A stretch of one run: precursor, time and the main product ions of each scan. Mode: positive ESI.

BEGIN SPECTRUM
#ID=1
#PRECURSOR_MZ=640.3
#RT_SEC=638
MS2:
640.7: 14
640.6: 38
640.4: 82
640.2: 14
638.8: 15
638.4: 13
638.3: 13
569.3: 36
557.3: 19
515.9: 14
507.1: 18
438.2: 14
430.9: 15
364.9: 15
352.9: 13
311.3: 31
296.9: 14
285.3: 19
284.3: 14
283.3: 100
261.1: 14
256.2: 18
255.2: 14
229.0: 16
227.0: 39
209.0: 14
155.1: 14
122.1: 19
END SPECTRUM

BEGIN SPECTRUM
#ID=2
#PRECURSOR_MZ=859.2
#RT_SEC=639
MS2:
859.5: 21
794.3: 2
791.8: 2
673.5: 3
564.8: 2
469.9: 2
443.3: 4
442.3: 35
441.5: 2
441.4: 5
441.3: 100
440.7: 2
430.9: 4
388.9: 3
379.9: 2
379.9: 2
320.9: 2
317.9: 2
315.2: 2
311.0: 3
307.0: 2
289.8: 2
273.2: 3
266.0: 2
245.7: 2
227.0: 7
159.0: 4
135.1: 2
END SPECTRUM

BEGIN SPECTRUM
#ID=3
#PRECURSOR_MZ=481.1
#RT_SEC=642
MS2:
481.4: 5
481.4: 6
481.3: 53
481.2: 7
479.2: 5
478.8: 6
478.3: 7
477.8: 4
465.5: 5
464.5: 6
452.5: 5
443.3: 9
442.3: 35
441.7: 5
441.3: 100
389.4: 5
377.2: 7
362.9: 6
346.1: 5
345.0: 4
315.2: 6
296.3: 4
270.3: 4
256.3: 6
240.3: 6
227.0: 5
213.0: 6
166.1: 4
END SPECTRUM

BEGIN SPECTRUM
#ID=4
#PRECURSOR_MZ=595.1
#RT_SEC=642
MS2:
595.4: 100
595.0: 6
593.4: 9
593.3: 7
592.6: 8
591.4: 6
563.3: 9
562.4: 8
526.3: 10
525.3: 27
525.2: 7
510.3: 6
509.3: 9
465.5: 8
456.8: 11
434.9: 6
427.9: 7
391.9: 7
362.9: 9
338.8: 6
325.1: 8
262.1: 8
254.3: 8
253.9: 7
252.9: 7
227.0: 24
198.2: 10
184.9: 17
END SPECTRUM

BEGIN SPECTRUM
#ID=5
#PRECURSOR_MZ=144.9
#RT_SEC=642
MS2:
145.0: 14
134.0: 60
132.4: 5
132.0: 100
131.9: 7
124.0: 18
123.0: 8
122.0: 68
106.0: 30
104.0: 64
99.0: 6
85.2: 5
65.0: 6
46.6: 8
END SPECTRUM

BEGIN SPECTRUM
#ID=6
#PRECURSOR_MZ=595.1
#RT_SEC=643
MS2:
595.4: 100
595.3: 9
593.4: 10
576.5: 9
562.4: 11
561.3: 8
550.6: 8
526.3: 16
526.0: 10
525.3: 23
509.3: 11
490.3: 8
466.5: 8
442.3: 8
441.3: 11
393.2: 8
388.9: 17
362.9: 14
340.4: 10
325.1: 8
306.9: 9
252.9: 8
227.0: 18
226.3: 8
184.9: 24
173.1: 15
159.0: 10
130.0: 8
END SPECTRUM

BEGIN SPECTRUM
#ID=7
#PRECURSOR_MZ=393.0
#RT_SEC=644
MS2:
393.3: 3
393.2: 100
391.3: 4
391.2: 4
390.4: 3
390.3: 4
390.2: 4
390.1: 3
377.3: 3
352.3: 3
351.2: 3
337.1: 3
325.1: 3
324.1: 4
315.2: 3
266.0: 3
265.1: 6
227.1: 4
227.0: 13
208.2: 5
195.1: 6
189.1: 4
185.9: 3
185.2: 4
159.0: 6
151.1: 3
150.1: 4
143.1: 3
END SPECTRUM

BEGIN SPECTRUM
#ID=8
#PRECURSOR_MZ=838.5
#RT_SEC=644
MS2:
835.6: 9
771.5: 14
770.9: 12
702.9: 23
702.6: 9
701.0: 10
656.0: 12
634.9: 24
617.3: 9
566.9: 18
498.9: 26
444.3: 9
441.3: 8
430.9: 20
430.9: 11
425.3: 9
424.5: 10
395.9: 9
362.9: 21
361.9: 10
360.9: 9
294.9: 10
266.0: 15
245.0: 8
228.0: 10
227.0: 100
219.2: 8
159.0: 25
END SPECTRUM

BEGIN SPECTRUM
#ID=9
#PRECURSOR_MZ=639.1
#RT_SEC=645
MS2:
639.4: 100
637.4: 7
636.5: 11
574.7: 6
571.3: 6
570.3: 9
551.3: 7
507.2: 6
432.9: 6
427.9: 7
402.9: 6
391.2: 7
363.9: 10
311.3: 10
283.3: 16
266.0: 6
259.1: 6
257.1: 6
256.2: 7
255.3: 7
226.9: 6
217.1: 6
177.8: 9
170.1: 6
163.0: 6
159.0: 8
139.1: 8
130.0: 6
END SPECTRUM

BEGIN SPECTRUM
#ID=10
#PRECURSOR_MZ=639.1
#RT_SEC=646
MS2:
639.4: 100
639.2: 5
637.4: 5
634.5: 5
623.9: 6
591.3: 5
571.3: 5
570.9: 5
569.3: 11
557.3: 5
521.3: 5
498.9: 6
430.9: 6
401.9: 6
364.9: 5
359.9: 5
310.8: 6
284.3: 7
283.3: 53
230.9: 5
227.0: 12
216.9: 5
200.1: 7
199.1: 5
170.1: 5
165.0: 6
130.0: 6
129.0: 5
END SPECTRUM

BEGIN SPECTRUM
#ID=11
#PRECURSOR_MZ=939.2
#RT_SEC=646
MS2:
939.6: 100
928.0: 8
883.3: 8
838.7: 9
702.9: 9
662.4: 8
634.9: 25
631.4: 8
566.9: 8
563.2: 8
528.9: 8
523.6: 36
523.4: 8
522.6: 94
521.5: 16
520.5: 10
466.8: 8
441.3: 10
430.9: 9
397.1: 11
362.9: 21
306.9: 8
266.0: 13
261.2: 8
229.0: 8
227.9: 8
227.0: 42
82.2: 11
END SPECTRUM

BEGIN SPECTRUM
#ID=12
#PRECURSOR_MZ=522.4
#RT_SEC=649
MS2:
522.7: 2
522.6: 100
522.5: 2
520.6: 3
520.5: 2
520.3: 5
519.8: 2
503.3: 3
485.3: 2
478.3: 2
456.8: 5
454.0: 2
452.8: 2
446.3: 2
444.3: 2
442.3: 2
441.3: 4
409.0: 2
389.9: 2
388.8: 4
355.4: 2
321.9: 2
270.3: 2
269.0: 2
254.3: 2
252.9: 3
184.9: 2
108.1: 2
END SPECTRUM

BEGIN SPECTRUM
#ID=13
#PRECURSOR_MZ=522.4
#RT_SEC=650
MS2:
522.6: 100
522.5: 2
520.6: 2
520.3: 2
503.3: 1
487.2: 1
485.3: 2
467.3: 1
456.8: 2
455.3: 3
454.3: 1
452.8: 1
442.4: 2
442.3: 3
441.3: 3
439.3: 2
340.9: 1
330.9: 1
320.9: 5
270.3: 4
266.0: 1
233.2: 2
232.1: 2
216.9: 2
184.9: 4
182.9: 2
159.0: 2
108.1: 2
END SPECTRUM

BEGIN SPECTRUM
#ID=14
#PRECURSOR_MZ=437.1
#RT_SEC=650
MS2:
437.4: 4
437.2: 100
435.3: 8
435.2: 8
380.2: 4
365.1: 4
353.1: 7
320.9: 5
313.2: 4
306.9: 7
288.6: 5
275.8: 5
270.3: 5
266.0: 5
253.9: 6
252.9: 6
242.3: 6
235.0: 5
227.0: 9
226.3: 6
212.2: 5
197.1: 4
184.9: 12
165.0: 5
60.6: 6
END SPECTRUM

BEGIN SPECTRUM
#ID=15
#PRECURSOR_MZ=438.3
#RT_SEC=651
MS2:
438.7: 3
438.5: 100
438.2: 32
436.3: 4
435.3: 4
435.3: 5
416.7: 5
399.2: 4
398.0: 6
397.8: 4
393.2: 5
373.0: 6
372.2: 4
371.2: 5
369.3: 5
369.0: 5
349.2: 4
346.8: 4
317.0: 6
301.0: 4
284.1: 4
242.3: 6
218.1: 4
214.3: 6
167.2: 8
END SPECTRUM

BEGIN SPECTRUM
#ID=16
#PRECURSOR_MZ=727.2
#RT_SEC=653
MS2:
727.5: 100
725.7: 8
725.4: 10
704.1: 6
685.4: 21
684.9: 6
660.8: 10
642.4: 6
592.8: 12
551.0: 6
527.0: 7
524.8: 9
471.1: 6
456.9: 9
452.9: 7
441.1: 7
439.2: 8
430.9: 7
422.9: 6
362.9: 9
349.2: 6
320.9: 8
318.9: 6
309.9: 6
308.2: 8
301.0: 6
227.0: 16
159.0: 17
END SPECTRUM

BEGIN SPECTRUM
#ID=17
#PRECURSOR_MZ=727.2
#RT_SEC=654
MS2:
727.5: 100
727.1: 8
725.5: 7
725.5: 7
723.5: 10
685.5: 8
662.5: 7
657.3: 6
595.4: 7
594.4: 9
593.8: 10
592.8: 22
590.9: 7
568.3: 7
532.8: 7
528.9: 7
521.9: 6
499.0: 6
456.8: 8
392.0: 7
320.9: 7
310.8: 7
267.0: 7
252.9: 8
227.0: 30
173.2: 7
159.0: 16
91.0: 7
END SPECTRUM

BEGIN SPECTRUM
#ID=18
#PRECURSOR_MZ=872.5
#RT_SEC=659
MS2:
872.5: 9
870.8: 12
869.6: 8
776.9: 8
702.9: 18
605.9: 8
602.9: 10
566.9: 30
498.9: 13
456.3: 33
455.3: 100
455.3: 9
442.3: 19
442.2: 8
441.3: 75
438.5: 17
438.5: 32
430.9: 20
420.9: 8
362.9: 28
356.9: 8
336.9: 9
320.9: 9
319.7: 8
287.1: 8
266.0: 10
242.9: 8
227.0: 30
END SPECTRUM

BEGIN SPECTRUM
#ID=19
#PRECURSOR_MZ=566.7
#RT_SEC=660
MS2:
566.9: 10
566.3: 16
563.4: 13
526.9: 10
524.6: 9
521.6: 11
511.6: 12
507.3: 9
500.9: 9
431.9: 12
430.9: 50
427.3: 10
366.9: 9
363.0: 8
362.9: 100
296.3: 9
295.2: 11
294.9: 49
282.3: 8
266.0: 12
247.0: 9
227.1: 11
227.0: 41
198.0: 9
184.9: 12
159.0: 24
137.1: 9
69.8: 9
END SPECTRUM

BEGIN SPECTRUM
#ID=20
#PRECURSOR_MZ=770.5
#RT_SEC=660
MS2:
770.4: 15
768.5: 11
767.5: 14
766.4: 11
762.4: 13
702.9: 18
634.9: 13
634.9: 22
631.8: 11
568.9: 13
567.9: 13
566.9: 21
564.1: 12
498.9: 26
463.2: 11
431.9: 16
430.9: 23
362.9: 34
310.9: 14
295.0: 15
294.9: 27
228.0: 13
227.0: 100
193.1: 12
189.1: 13
177.1: 12
159.0: 36
155.1: 11
END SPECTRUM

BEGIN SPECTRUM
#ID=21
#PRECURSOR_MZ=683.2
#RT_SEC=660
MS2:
683.4: 100
681.4: 10
680.5: 9
637.5: 9
619.4: 9
616.0: 9
615.8: 9
613.3: 19
558.3: 9
502.4: 10
485.3: 9
481.0: 10
413.3: 11
411.0: 10
379.9: 10
378.1: 9
329.2: 9
325.9: 9
319.1: 9
275.0: 9
242.9: 9
227.0: 26
189.1: 9
173.1: 10
168.1: 10
135.0: 10
123.1: 9
119.1: 12
END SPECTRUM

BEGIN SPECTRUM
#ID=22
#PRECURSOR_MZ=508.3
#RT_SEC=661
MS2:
508.5: 100
508.3: 11
506.5: 4
506.3: 4
506.2: 4
505.5: 4
499.4: 4
492.6: 5
468.3: 3
442.3: 6
441.3: 11
441.0: 4
438.2: 5
437.2: 7
421.2: 4
354.4: 4
326.3: 3
306.9: 4
285.3: 4
276.7: 4
266.0: 4
259.1: 3
256.3: 3
256.3: 13
233.0: 4
227.0: 5
172.2: 3
159.0: 3
END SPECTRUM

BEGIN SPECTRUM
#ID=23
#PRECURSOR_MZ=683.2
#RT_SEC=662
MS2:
683.5: 6
683.4: 100
683.4: 8
683.3: 5
683.2: 5
681.5: 5
674.9: 6
665.5: 7
601.3: 7
546.3: 5
546.0: 6
482.3: 5
411.1: 6
379.9: 5
362.9: 5
343.9: 7
339.0: 5
329.2: 5
326.2: 6
311.3: 7
275.8: 5
271.1: 5
265.2: 5
227.0: 15
226.6: 5
218.9: 5
173.1: 5
159.0: 6
END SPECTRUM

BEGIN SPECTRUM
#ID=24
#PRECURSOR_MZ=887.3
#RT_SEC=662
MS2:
887.6: 9
883.5: 8
770.8: 8
723.1: 7
669.9: 8
481.6: 7
478.9: 7
475.1: 9
473.9: 7
457.3: 11
457.3: 7
456.3: 41
455.3: 100
447.9: 7
437.0: 8
423.1: 7
362.9: 10
315.1: 8
309.2: 7
285.3: 7
281.1: 8
273.1: 7
243.9: 7
227.0: 46
200.0: 7
181.1: 7
159.0: 14
74.5: 7
END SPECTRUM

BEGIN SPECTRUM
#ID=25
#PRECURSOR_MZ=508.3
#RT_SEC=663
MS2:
508.5: 100
508.3: 7
506.8: 3
505.8: 3
505.5: 5
464.5: 3
453.8: 3
442.3: 6
441.3: 8
437.2: 5
434.6: 3
421.2: 3
372.2: 3
368.4: 3
354.4: 3
314.7: 3
305.3: 2
288.1: 3
285.3: 3
284.3: 6
270.3: 3
257.3: 5
256.3: 14
218.9: 2
217.1: 3
189.1: 3
184.9: 3
145.1: 2
END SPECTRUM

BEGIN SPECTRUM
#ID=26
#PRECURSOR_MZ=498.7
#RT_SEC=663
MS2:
498.3: 6
496.5: 8
496.3: 9
495.6: 10
495.3: 5
495.3: 5
464.8: 6
459.3: 5
457.3: 9
456.3: 20
455.3: 54
442.3: 6
430.9: 10
362.9: 22
354.3: 5
302.0: 5
294.9: 8
254.3: 5
228.0: 10
227.0: 100
206.1: 5
176.1: 6
175.0: 5
159.0: 21
119.1: 5
108.0: 6
91.0: 5
47.5: 6
END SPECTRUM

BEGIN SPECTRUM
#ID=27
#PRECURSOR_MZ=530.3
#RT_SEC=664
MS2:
530.5: 100
530.3: 6
530.3: 6
530.0: 8
528.6: 22
528.3: 9
526.9: 7
463.3: 6
462.9: 8
456.3: 9
455.3: 22
435.2: 6
391.9: 8
362.9: 15
347.2: 6
327.1: 7
325.1: 6
321.1: 6
305.2: 10
301.1: 8
257.1: 8
228.0: 6
227.0: 45
165.1: 7
159.0: 7
159.0: 7
108.1: 6
97.4: 7
END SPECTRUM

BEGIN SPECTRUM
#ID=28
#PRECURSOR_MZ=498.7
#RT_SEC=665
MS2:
498.8: 6
498.4: 6
496.5: 8
496.3: 7
496.2: 6
495.3: 7
472.2: 6
464.2: 6
463.3: 7
458.9: 6
456.3: 23
455.3: 40
424.3: 5
415.2: 6
363.9: 9
362.9: 20
352.8: 6
333.1: 6
330.2: 7
320.9: 10
315.1: 6
294.9: 11
228.0: 6
227.0: 100
226.9: 5
226.8: 6
166.8: 6
159.0: 8
END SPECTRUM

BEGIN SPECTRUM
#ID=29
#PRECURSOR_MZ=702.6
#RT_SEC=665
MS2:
702.4: 9
699.4: 14
670.0: 7
570.5: 8
569.3: 7
566.9: 8
566.9: 18
531.2: 9
498.9: 21
431.9: 11
430.9: 64
428.1: 9
401.9: 12
388.9: 7
374.9: 8
362.9: 15
320.8: 8
294.9: 12
271.1: 7
271.1: 16
266.0: 13
252.9: 9
242.9: 8
233.0: 8
227.0: 100
159.0: 35
151.0: 7
130.0: 9
END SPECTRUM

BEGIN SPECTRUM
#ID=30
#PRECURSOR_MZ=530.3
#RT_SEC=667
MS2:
530.5: 100
528.6: 19
528.3: 7
527.5: 7
527.3: 9
521.9: 8
512.5: 7
469.3: 10
463.3: 8
462.2: 6
435.2: 8
393.2: 6
391.9: 7
363.2: 6
363.1: 9
362.9: 9
329.1: 7
305.2: 7
305.0: 7
303.2: 9
266.0: 7
257.1: 9
252.9: 7
244.0: 8
227.0: 48
210.1: 10
193.0: 7
159.0: 6
END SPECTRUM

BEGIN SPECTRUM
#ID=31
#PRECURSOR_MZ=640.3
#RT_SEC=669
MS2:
640.6: 86
640.4: 100
638.4: 20
637.3: 20
632.4: 19
598.0: 19
574.4: 18
571.4: 18
569.3: 27
550.6: 20
546.7: 20
534.3: 21
515.3: 19
433.9: 20
380.4: 20
372.2: 18
311.3: 19
297.3: 18
285.3: 33
284.3: 67
283.3: 86
266.0: 20
256.2: 19
255.2: 39
227.0: 44
159.0: 43
136.1: 23
133.1: 19
END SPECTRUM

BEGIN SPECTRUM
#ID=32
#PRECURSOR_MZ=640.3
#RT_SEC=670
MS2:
640.6: 37
640.5: 11
640.4: 100
637.3: 12
631.4: 11
606.9: 13
585.3: 13
570.3: 21
566.9: 11
504.9: 14
437.2: 11
431.9: 11
420.8: 11
375.9: 11
374.4: 11
363.9: 11
358.3: 11
354.3: 13
311.3: 12
289.8: 11
283.3: 52
266.0: 19
255.2: 11
136.1: 15
134.1: 10
133.0: 12
130.2: 11
73.0: 11
END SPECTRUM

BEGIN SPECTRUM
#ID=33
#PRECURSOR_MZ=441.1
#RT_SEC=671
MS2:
441.3: 84
441.2: 4
440.8: 3
439.5: 54
439.3: 4
439.2: 9
438.5: 100
438.3: 3
438.2: 8
424.6: 2
399.3: 2
391.2: 2
381.3: 2
372.2: 2
355.2: 2
345.7: 2
290.0: 2
269.5: 2
246.7: 2
243.2: 3
242.3: 3
231.2: 2
227.0: 3
222.1: 3
217.1: 2
159.0: 2
END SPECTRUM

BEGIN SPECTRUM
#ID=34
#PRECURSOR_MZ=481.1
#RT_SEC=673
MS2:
481.3: 100
481.2: 8
479.2: 12
478.2: 6
463.2: 5
457.8: 5
452.2: 6
442.3: 15
441.3: 33
440.3: 7
425.2: 6
414.3: 7
407.4: 6
397.2: 7
373.2: 7
343.2: 6
328.4: 5
294.2: 5
289.2: 6
278.1: 5
268.1: 6
256.7: 6
254.6: 6
236.0: 6
227.0: 9
217.1: 7
122.1: 7
95.1: 6
END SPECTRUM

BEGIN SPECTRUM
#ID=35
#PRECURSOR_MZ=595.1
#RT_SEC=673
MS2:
595.4: 100
593.5: 6
593.4: 8
592.9: 6
550.3: 5
535.6: 5
526.3: 9
525.3: 5
520.6: 6
498.3: 5
497.3: 11
493.6: 10
469.3: 6
456.8: 8
456.3: 5
425.4: 6
391.9: 5
367.3: 5
362.9: 10
320.9: 6
293.2: 6
283.3: 5
238.3: 6
227.0: 7
217.1: 5
189.1: 5
184.9: 9
159.0: 6
END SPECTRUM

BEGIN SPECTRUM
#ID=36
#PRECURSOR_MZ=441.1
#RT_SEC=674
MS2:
441.3: 81
439.5: 63
439.2: 8
438.5: 100
438.2: 14
437.2: 4
421.3: 4
406.7: 7
377.1: 4
372.2: 5
371.3: 4
362.3: 4
357.1: 6
355.2: 4
352.5: 4
351.2: 4
322.9: 4
322.7: 3
308.9: 4
301.2: 4
283.1: 4
242.3: 4
241.0: 4
227.1: 5
206.0: 4
130.0: 4
129.0: 5
45.6: 4
END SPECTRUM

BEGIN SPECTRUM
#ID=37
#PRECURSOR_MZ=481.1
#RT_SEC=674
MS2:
481.4: 6
481.3: 7
481.3: 100
479.2: 10
461.3: 6
442.3: 8
441.3: 59
435.3: 6
412.2: 6
389.8: 6
351.4: 7
351.2: 7
342.1: 7
317.9: 6
315.2: 6
279.0: 6
275.1: 7
267.7: 6
261.1: 7
257.3: 7
254.6: 6
253.0: 6
243.3: 7
232.1: 6
221.2: 6
204.2: 7
159.0: 5
155.1: 8
END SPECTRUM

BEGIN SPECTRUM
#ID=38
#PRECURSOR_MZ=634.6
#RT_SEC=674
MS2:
634.5: 9
634.5: 17
634.4: 11
632.5: 10
569.3: 18
567.0: 9
498.9: 28
456.8: 9
432.9: 9
431.9: 12
430.9: 58
430.7: 9
362.9: 56
294.9: 18
282.3: 12
267.2: 11
247.9: 10
247.2: 14
230.9: 9
228.0: 15
227.0: 100
214.1: 10
165.1: 12
159.0: 42
136.1: 9
133.1: 9
132.0: 9
122.1: 10
END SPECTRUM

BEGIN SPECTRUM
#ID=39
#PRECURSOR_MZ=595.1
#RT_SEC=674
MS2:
595.4: 100
593.4: 8
593.3: 7
592.9: 6
554.4: 8
553.3: 12
538.6: 8
526.3: 14
525.3: 13
509.3: 9
498.3: 16
497.3: 45
464.1: 6
460.9: 7
456.8: 13
441.2: 9
320.9: 7
294.9: 6
254.3: 7
253.9: 7
252.9: 10
230.9: 6
227.3: 7
227.0: 7
186.1: 8
184.9: 8
173.1: 6
159.0: 7
END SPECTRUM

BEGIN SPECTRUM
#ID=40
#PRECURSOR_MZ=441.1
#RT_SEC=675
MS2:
441.3: 100
439.5: 47
439.2: 4
439.1: 2
438.9: 3
438.5: 92
438.2: 11
437.2: 3
419.5: 3
418.0: 2
395.2: 2
391.2: 2
362.9: 2
361.2: 3
355.2: 2
321.8: 3
320.8: 2
276.1: 3
274.1: 2
258.0: 2
254.1: 3
227.0: 3
218.9: 2
186.2: 2
159.0: 3
134.0: 3
107.1: 2
62.6: 3
END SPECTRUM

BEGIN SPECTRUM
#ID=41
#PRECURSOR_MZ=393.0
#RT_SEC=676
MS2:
393.3: 12
393.2: 100
393.1: 4
393.1: 4
391.3: 4
391.2: 9
390.2: 4
362.7: 6
347.3: 6
327.3: 4
322.3: 5
310.0: 4
235.1: 6
226.9: 10
159.0: 6
149.0: 5
123.1: 5
END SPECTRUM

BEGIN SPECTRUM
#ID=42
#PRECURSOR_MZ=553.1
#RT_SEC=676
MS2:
553.4: 11
553.3: 6
551.4: 71
550.6: 21
541.9: 6
539.3: 7
519.8: 7
516.3: 6
509.5: 16
508.5: 49
500.3: 6
499.3: 8
498.3: 18
497.3: 100
485.3: 7
482.3: 9
472.9: 6
446.3: 7
442.2: 6
441.2: 10
346.2: 7
340.5: 7
306.1: 7
270.3: 7
243.1: 6
226.3: 6
201.1: 8
159.0: 6
END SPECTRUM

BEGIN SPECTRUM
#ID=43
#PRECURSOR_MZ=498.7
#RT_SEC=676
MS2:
498.3: 7
496.3: 11
495.6: 8
495.3: 15
457.1: 7
456.3: 11
455.3: 23
455.3: 7
439.2: 6
430.9: 8
388.9: 6
364.9: 8
362.9: 24
333.1: 6
294.9: 13
272.3: 9
266.0: 7
232.1: 9
228.0: 9
227.0: 100
215.8: 6
210.1: 9
184.9: 6
184.9: 6
182.9: 11
159.0: 19
157.0: 6
140.0: 8
END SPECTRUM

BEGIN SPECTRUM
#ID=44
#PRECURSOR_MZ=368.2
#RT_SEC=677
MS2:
368.4: 37
368.4: 100
368.2: 6
366.1: 6
350.3: 7
327.3: 14
326.9: 7
326.3: 61
324.3: 6
308.3: 19
283.3: 12
282.3: 56
270.9: 7
252.9: 18
243.1: 8
237.1: 10
192.1: 6
190.0: 6
184.9: 9
END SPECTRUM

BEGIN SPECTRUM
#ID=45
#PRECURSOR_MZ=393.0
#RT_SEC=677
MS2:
393.3: 3
393.2: 100
391.4: 3
391.2: 3
391.2: 3
390.3: 4
390.2: 4
378.3: 3
325.1: 4
324.1: 3
323.3: 3
314.4: 3
284.8: 3
264.1: 3
251.1: 3
245.1: 4
226.9: 7
189.1: 4
159.0: 3
149.0: 3
121.0: 4
111.1: 4
END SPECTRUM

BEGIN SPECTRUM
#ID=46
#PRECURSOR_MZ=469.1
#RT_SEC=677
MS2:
469.3: 100
467.5: 7
467.4: 9
467.3: 7
467.2: 21
466.5: 22
464.4: 7
451.4: 7
427.3: 7
395.2: 9
395.2: 9
342.2: 8
341.1: 7
335.2: 8
330.2: 10
328.0: 9
275.1: 9
266.0: 18
259.1: 11
239.1: 7
226.9: 11
166.0: 10
159.0: 10
142.1: 9
130.0: 13
END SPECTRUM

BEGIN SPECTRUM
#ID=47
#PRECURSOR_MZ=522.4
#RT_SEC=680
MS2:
522.6: 100
522.3: 2
522.3: 1
520.8: 2
520.6: 3
520.5: 3
520.3: 2
503.3: 3
489.4: 1
456.8: 1
456.3: 1
455.3: 2
443.3: 1
441.3: 3
388.9: 1
386.9: 1
386.9: 2
386.0: 1
348.2: 1
331.8: 1
320.9: 6
270.4: 1
270.3: 3
268.3: 1
253.0: 2
241.1: 1
227.0: 2
184.9: 2
END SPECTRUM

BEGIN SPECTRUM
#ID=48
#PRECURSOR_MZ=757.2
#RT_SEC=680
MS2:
757.5: 100
757.5: 10
757.4: 8
757.3: 9
755.5: 19
754.7: 8
736.4: 9
692.8: 9
656.9: 9
589.0: 9
556.9: 14
556.8: 15
554.8: 9
488.8: 8
486.9: 9
449.3: 10
430.9: 14
420.9: 9
379.9: 8
337.1: 13
273.0: 8
271.1: 9
264.9: 11
251.2: 8
227.0: 44
220.5: 10
216.9: 8
159.0: 21
END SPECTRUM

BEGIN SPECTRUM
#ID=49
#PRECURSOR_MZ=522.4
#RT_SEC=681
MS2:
522.6: 100
522.5: 1
520.8: 2
520.6: 2
520.3: 2
519.9: 1
519.5: 1
471.6: 1
457.3: 1
456.3: 2
442.3: 4
409.2: 2
389.9: 2
368.0: 2
338.5: 1
335.4: 2
320.9: 2
271.3: 1
270.3: 2
267.3: 1
266.3: 2
237.1: 1
221.0: 1
218.6: 1
207.1: 1
184.9: 3
184.2: 1
184.1: 1
END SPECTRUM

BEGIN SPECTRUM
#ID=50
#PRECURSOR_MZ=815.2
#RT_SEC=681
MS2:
815.5: 100
813.5: 10
811.5: 7
811.5: 9
729.4: 7
697.5: 7
676.9: 7
608.9: 7
583.9: 7
542.9: 7
527.8: 8
508.9: 8
456.3: 7
455.3: 8
430.9: 18
405.8: 7
375.1: 7
362.9: 13
347.0: 10
336.9: 7
294.9: 8
243.9: 10
227.0: 12
212.1: 8
203.0: 7
159.0: 12
147.0: 7
123.1: 8
END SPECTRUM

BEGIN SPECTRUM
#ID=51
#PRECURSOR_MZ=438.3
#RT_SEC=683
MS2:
438.6: 3
438.5: 100
438.2: 20
436.2: 3
435.3: 3
418.3: 2
393.3: 3
393.2: 3
390.2: 3
377.3: 3
371.2: 3
321.9: 3
315.2: 2
306.9: 3
302.0: 3
285.3: 3
282.3: 2
277.7: 3
271.1: 3
233.0: 3
227.0: 3
215.3: 3
214.3: 3
199.2: 3
185.0: 3
165.1: 2
150.7: 3
127.0: 3
END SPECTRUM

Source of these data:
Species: Cyanobacteria
Acquired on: maXis
Preparation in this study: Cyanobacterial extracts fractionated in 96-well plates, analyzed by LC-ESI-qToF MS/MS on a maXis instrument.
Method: LC-ESI-qToF MS/MS, maXis
Project: Cyanobacteria
